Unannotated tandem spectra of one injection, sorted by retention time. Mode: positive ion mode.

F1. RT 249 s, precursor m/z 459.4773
"110.071","1.000"; "119.050","0.271"; "120.080","0.799"; "130.087","0.348"; "136.075","0.988"; "147.112","0.215"; "166.061","0.227"; "192.102","0.225"; "207.123","0.194"; "235.120","0.361"; "236.124","0.185"; "237.123","0.650"; "257.142","0.187"; "282.122","0.183"; "283.141","0.272"; "285.136","0.180"; "382.157","0.195"; "417.698","0.192"

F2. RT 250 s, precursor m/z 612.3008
"110.071","0.503"; "120.078","0.393"; "129.100","0.263"; "130.085","0.241"; "136.075","0.307"; "137.078","0.169"; "166.059","0.210"; "192.101","0.206"; "235.116","0.229"; "236.122","0.165"; "237.123","1.000"; "238.126","0.162"; "265.117","0.263"; "474.903","0.196"; "497.216","0.171"; "526.744","0.162"; "589.282","0.172"; "589.315","0.191"

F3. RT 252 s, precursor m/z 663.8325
"104.054","0.358"; "129.102","0.341"; "130.065","0.202"; "158.098","0.299"; "159.092","0.208"; "203.121","1.000"; "204.122","0.229"; "208.105","0.196"; "226.155","0.202"; "229.154","0.640"; "235.118","0.366"; "312.154","0.181"; "333.179","0.206"; "416.197","0.263"; "430.221","0.189"; "542.237","0.291"; "602.023","0.265"; "622.024","0.735"

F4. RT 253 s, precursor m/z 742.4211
"110.074","0.609"; "201.124","0.525"; "205.117","0.436"; "221.134","0.559"; "447.769","0.397"; "517.321","0.547"; "526.809","0.503"; "536.233","0.475"; "553.351","0.609"; "576.359","0.497"; "626.863","0.531"; "631.351","0.397"; "640.365","1.000"; "641.843","0.586"; "650.755","0.408"; "674.278","0.419"; "713.402","0.436"; "727.650","0.408"

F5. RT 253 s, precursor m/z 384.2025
"126.019","0.166"; "135.114","0.159"; "143.118","0.176"; "189.046","0.161"; "234.894","0.166"; "242.971","0.161"; "253.114","0.188"; "288.113","0.176"; "290.006","0.181"; "295.929","0.151"; "300.058","0.200"; "313.136","0.154"; "313.203","0.244"; "323.142","0.168"; "336.847","0.183"; "355.951","0.166"; "373.960","0.266"; "384.201","1.000"

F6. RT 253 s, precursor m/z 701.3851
"129.100","0.261"; "136.075","0.253"; "195.111","0.186"; "197.167","0.182"; "199.114","0.182"; "230.147","0.168"; "243.137","0.170"; "259.096","0.142"; "540.003","0.224"; "541.695","0.166"; "552.293","0.150"; "595.966","0.168"; "619.842","0.170"; "622.024","0.224"; "644.006","0.365"; "674.386","0.148"; "691.795","0.148"; "701.389","1.000"

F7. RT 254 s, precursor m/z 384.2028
"110.070","0.124"; "187.004","0.126"; "254.182","0.158"; "270.995","0.135"; "280.989","0.143"; "283.967","0.133"; "289.991","0.221"; "295.197","0.206"; "297.142","0.143"; "303.980","0.137"; "305.860","0.156"; "313.200","0.149"; "313.266","0.124"; "315.217","0.147"; "331.210","0.152"; "359.178","0.128"; "382.209","0.124"; "384.204","1.000"

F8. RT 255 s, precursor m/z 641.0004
"129.101","0.279"; "136.074","0.186"; "141.101","0.180"; "152.059","0.190"; "208.111","0.190"; "280.166","0.164"; "289.104","0.164"; "333.946","0.202"; "371.973","0.178"; "383.180","0.168"; "393.976","0.206"; "487.409","0.160"; "518.009","0.158"; "602.022","1.000"; "603.035","0.168"; "619.955","0.168"; "637.959","0.194"; "640.999","0.166"

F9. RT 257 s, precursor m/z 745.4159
"101.073","0.078"; "126.059","0.077"; "129.102","0.110"; "136.057","0.077"; "136.073","0.090"; "166.099","0.077"; "201.139","0.090"; "226.118","0.112"; "235.122","0.080"; "304.980","0.078"; "535.298","0.077"; "574.556","0.076"; "602.020","0.097"; "622.036","0.146"; "705.969","0.085"; "726.432","0.103"; "729.379","0.093"; "745.418","1.000"

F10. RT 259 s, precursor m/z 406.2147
"112.998","0.071"; "126.950","0.075"; "130.059","0.077"; "157.140","0.071"; "184.128","0.076"; "195.103","0.075"; "205.082","0.078"; "230.929","0.071"; "290.849","0.092"; "319.192","0.078"; "321.128","0.072"; "323.224","0.099"; "336.826","0.072"; "337.200","0.151"; "341.235","0.089"; "375.871","0.076"; "404.702","0.105"; "406.215","1.000"

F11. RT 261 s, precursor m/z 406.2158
"164.987","0.120"; "172.111","0.108"; "185.944","0.115"; "196.080","0.129"; "202.975","0.108"; "207.047","0.113"; "213.154","0.110"; "219.099","0.125"; "237.118","0.110"; "249.964","0.112"; "319.195","0.210"; "321.211","0.174"; "337.199","0.157"; "341.241","0.124"; "401.202","0.110"; "403.151","0.120"; "403.714","0.134"; "406.212","1.000"

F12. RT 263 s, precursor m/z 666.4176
"110.069","0.117"; "129.098","0.135"; "155.089","0.133"; "173.129","0.166"; "185.093","0.120"; "226.157","0.138"; "268.161","0.138"; "309.190","0.125"; "408.256","0.195"; "409.270","0.116"; "436.245","0.120"; "441.313","0.132"; "507.664","0.141"; "550.327","0.147"; "558.446","0.130"; "622.025","1.000"; "648.386","0.133"; "666.411","0.250"

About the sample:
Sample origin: Homo sapiens
MS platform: maXis
Sample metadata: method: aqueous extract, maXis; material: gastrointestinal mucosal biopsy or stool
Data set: Human dataset
Keywords: Human, Gastrointestinal tract
